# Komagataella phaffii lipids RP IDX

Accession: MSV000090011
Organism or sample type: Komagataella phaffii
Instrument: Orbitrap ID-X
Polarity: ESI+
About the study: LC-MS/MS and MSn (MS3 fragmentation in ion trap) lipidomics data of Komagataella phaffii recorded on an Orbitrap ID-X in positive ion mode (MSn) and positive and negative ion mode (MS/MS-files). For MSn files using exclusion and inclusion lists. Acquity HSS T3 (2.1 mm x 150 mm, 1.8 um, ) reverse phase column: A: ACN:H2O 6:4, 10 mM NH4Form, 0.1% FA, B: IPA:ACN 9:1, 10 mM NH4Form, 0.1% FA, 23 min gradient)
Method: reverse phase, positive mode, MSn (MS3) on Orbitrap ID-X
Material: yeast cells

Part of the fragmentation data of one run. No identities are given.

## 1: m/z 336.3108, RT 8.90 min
68.9710; 9 / 89.0810; 26 / 90.9860; 13 / 151.0840; 100 / 237.0730; 5 / 254.9520; 7 / 291.2680; 8 / 318.3140; 6

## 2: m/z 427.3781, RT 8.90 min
128.9580; 44 / 146.8750; 19 / 185.1090; 77 / 187.0260; 17 / 203.0790; 63 / 223.0380; 19 / 227.2070; 31 / 263.0670; 25 / 269.1270; 34 / 291.9590; 26 / 324.1820; 100 / 351.3700; 16 / 386.2281; 42

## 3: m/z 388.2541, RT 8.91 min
89.0140; 19 / 101.1070; 14 / 111.0470; 66 / 129.0300; 85 / 133.0590; 33 / 147.0300; 100 / 158.8150; 8 / 177.1280; 21 / 190.1721; 9 / 221.0360; 10 / 241.1450; 17 / 329.1320; 10 / 343.1190; 8 / 371.2010; 34

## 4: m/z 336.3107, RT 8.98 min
71.9881; 5 / 89.0420; 37 / 121.0680; 17 / 133.0050; 13 / 151.0791; 100 / 171.2070; 8 / 200.1150; 7 / 226.8650; 6 / 266.7590; 9 / 273.0250; 11 / 290.9550; 9 / 318.1360; 12 / 319.1620; 5

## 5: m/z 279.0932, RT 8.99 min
56.9641; 8 / 80.9070; 18 / 148.8761; 44 / 164.9230; 11 / 167.1410; 7 / 172.9680; 17 / 195.0440; 40 / 205.1641; 9 / 219.0571; 95 / 223.0270; 85 / 235.8900; 14 / 236.2301; 14 / 250.9431; 100 / 251.7631; 17

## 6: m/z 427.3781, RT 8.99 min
71.0280; 17 / 111.0970; 39 / 128.8331; 8 / 139.0150; 11 / 185.0850; 22 / 203.1031; 35 / 269.2271; 45 / 287.2950; 8 / 291.0750; 9 / 313.0750; 13 / 318.0350; 11 / 328.7310; 19 / 385.0670; 15 / 427.3770; 100

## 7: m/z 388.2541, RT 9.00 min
70.9730; 8 / 89.0400; 12 / 101.0480; 7 / 107.0640; 7 / 111.0401; 21 / 129.0780; 100 / 133.0000; 57 / 147.1100; 65 / 177.0540; 15 / 242.1710; 15 / 243.2250; 5 / 353.2410; 9 / 371.2820; 46

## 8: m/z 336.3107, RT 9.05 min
70.9790; 5 / 151.0400; 100 / 171.0961; 8 / 267.9320; 6 / 276.1000; 10

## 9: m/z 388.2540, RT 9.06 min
71.0580; 18 / 89.0941; 42 / 101.0280; 7 / 111.0010; 45 / 129.0540; 100 / 133.0720; 34 / 146.9500; 77 / 176.9750; 11 / 185.1080; 9 / 247.1450; 7 / 252.9530; 6 / 259.2821; 12 / 328.6770; 11 / 371.2490; 51

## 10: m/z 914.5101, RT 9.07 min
146.8960; 16 / 377.4550; 15 / 421.9720; 6 / 466.9180; 12 / 477.9120; 8 / 567.2330; 6 / 574.8020; 8 / 595.4870; 26 / 595.8240; 5 / 636.4490; 13 / 682.7670; 12 / 719.4781; 13 / 770.8850; 6 / 778.5391; 100

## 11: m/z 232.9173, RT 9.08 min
56.9991; 19 / 72.9790; 4 / 96.8541; 33 / 98.0410; 4 / 107.0520; 11 / 149.0030; 4 / 164.9041; 100 / 171.1691; 23

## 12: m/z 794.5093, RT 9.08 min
123.0720; 26 / 162.8201; 38 / 184.1980; 100 / 215.0320; 36 / 288.9900; 25 / 611.5340; 24 / 652.6250; 21 / 664.5100; 33 / 735.4610; 76

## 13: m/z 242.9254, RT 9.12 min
106.8901; 19 / 174.9630; 100 / 182.9671; 9 / 201.0320; 6 / 202.0421; 3 / 225.1590; 9 / 226.1930; 11

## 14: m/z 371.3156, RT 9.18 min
70.9730; 4 / 73.0080; 6 / 101.0111; 10 / 111.0450; 69 / 128.9951; 100 / 147.0300; 63 / 259.1910; 5 / 284.9501; 9

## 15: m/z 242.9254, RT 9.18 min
69.0140; 10 / 91.0720; 21 / 104.8610; 9 / 107.0051; 100 / 109.0040; 15 / 159.8720; 16 / 160.1820; 10 / 169.0710; 29 / 179.0620; 12 / 192.0550; 12 / 215.1690; 27 / 224.9530; 21

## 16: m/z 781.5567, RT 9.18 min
110.0500; 7 / 183.9270; 76 / 184.9270; 14 / 208.0950; 100 / 226.9350; 7 / 239.1010; 7 / 281.2160; 6 / 295.2170; 11 / 424.6650; 5 / 510.9170; 13 / 575.5380; 25 / 586.7470; 6 / 597.5411; 31 / 695.5670; 32

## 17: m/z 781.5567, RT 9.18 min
575.5160; 100 / 576.1000; 8 / 578.7700; 13 / 597.5530; 45 / 598.3830; 6 / 646.4841; 8 / 646.8670; 16 / 684.4291; 16 / 695.3950; 38 / 695.8051; 23 / 713.9200; 7 / 714.7890; 18 / 722.2330; 7 / 737.8040; 6

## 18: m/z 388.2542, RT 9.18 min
71.0720; 15 / 87.0990; 8 / 89.0580; 51 / 91.0500; 7 / 101.0020; 14 / 110.9650; 41 / 129.0990; 100 / 133.0760; 65 / 147.1160; 89 / 177.1100; 7 / 248.9631; 10 / 258.9700; 29 / 327.1510; 12 / 371.2450; 58

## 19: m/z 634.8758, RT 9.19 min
90.9650; 16 / 158.8180; 12 / 226.9960; 100 / 229.0991; 4 / 295.0320; 11 / 316.7960; 4 / 351.0700; 4 / 362.8740; 39 / 430.8300; 22 / 510.3140; 4

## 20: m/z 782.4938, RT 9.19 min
97.0780; 4 / 120.9750; 8 / 184.0870; 41 / 208.0600; 100 / 227.2710; 7 / 288.8720; 4 / 300.6950; 4 / 430.5230; 6 / 442.8690; 5 / 446.2630; 9 / 575.2140; 8 / 575.5670; 8 / 578.9710; 4 / 695.3890; 6

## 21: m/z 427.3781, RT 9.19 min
71.0240; 23 / 83.1130; 28 / 85.1121; 30 / 88.9681; 20 / 139.1390; 43 / 185.1191; 98 / 203.0421; 100 / 234.0170; 31 / 240.2010; 43 / 245.2730; 29 / 290.7180; 92 / 301.1790; 25 / 366.4530; 32 / 409.2440; 28

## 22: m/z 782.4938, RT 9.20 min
425.9140; 7 / 442.8961; 8 / 491.0110; 6 / 575.5651; 65 / 575.9040; 10 / 578.7891; 27 / 597.4551; 62 / 646.8850; 16 / 684.5381; 28 / 695.5411; 100 / 714.7540; 28 / 724.8221; 8 / 725.9830; 6 / 737.0281; 6

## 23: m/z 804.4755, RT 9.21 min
89.0280; 11 / 143.0650; 9 / 205.1100; 18 / 373.3450; 10 / 437.3630; 17 / 438.2570; 9 / 503.8200; 12 / 700.7681; 10 / 717.3720; 100 / 717.8090; 83 / 718.1470; 17 / 718.4560; 14 / 719.0840; 9 / 719.8901; 9

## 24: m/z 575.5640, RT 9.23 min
79.0820; 13 / 81.0551; 100 / 83.0540; 43 / 85.0990; 42 / 93.0861; 21 / 95.0691; 98 / 97.1121; 24 / 107.1030; 16 / 109.1320; 61 / 121.0600; 20 / 123.0480; 29 / 133.1780; 15 / 135.0890; 9 / 137.0700; 11

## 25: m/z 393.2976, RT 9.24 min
89.0250; 21 / 147.8900; 14 / 151.0770; 8 / 162.9960; 16 / 166.8420; 7 / 195.1481; 100 / 257.2440; 11 / 264.8941; 13 / 322.0220; 14 / 377.3270; 25

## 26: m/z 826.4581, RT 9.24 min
350.8630; 14 / 437.2610; 20 / 477.1591; 11 / 482.9630; 14 / 492.8330; 8 / 554.7990; 17 / 570.2740; 20 / 717.3041; 9 / 739.4880; 100 / 739.9380; 9

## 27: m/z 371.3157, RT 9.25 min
71.0450; 23 / 72.9090; 5 / 101.0711; 27 / 111.0460; 40 / 129.0060; 100 / 147.0040; 57 / 241.1310; 5 / 268.2891; 10 / 284.9250; 6 / 286.7190; 5

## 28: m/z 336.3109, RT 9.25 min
71.0271; 8 / 84.9840; 5 / 89.0470; 45 / 110.8660; 8 / 151.0550; 100 / 161.0470; 5 / 201.1520; 6 / 220.9110; 17 / 226.8990; 12 / 301.2570; 6 / 319.0120; 7

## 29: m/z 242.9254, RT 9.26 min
106.9330; 100 / 119.1360; 29 / 138.0931; 42 / 155.8640; 26 / 159.8720; 28 / 165.1121; 56 / 167.2070; 34 / 171.8350; 23 / 189.9350; 29 / 197.2530; 55 / 200.9960; 75 / 218.2110; 26 / 225.1320; 51 / 226.1090; 74

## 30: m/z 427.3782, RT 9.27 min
111.1310; 48 / 128.8440; 23 / 129.1550; 18 / 138.8370; 10 / 164.9540; 13 / 190.9090; 13 / 203.0450; 100 / 207.0830; 14 / 244.7230; 10 / 254.7490; 18 / 266.2360; 11 / 269.1980; 29 / 312.9820; 14 / 353.2780; 15
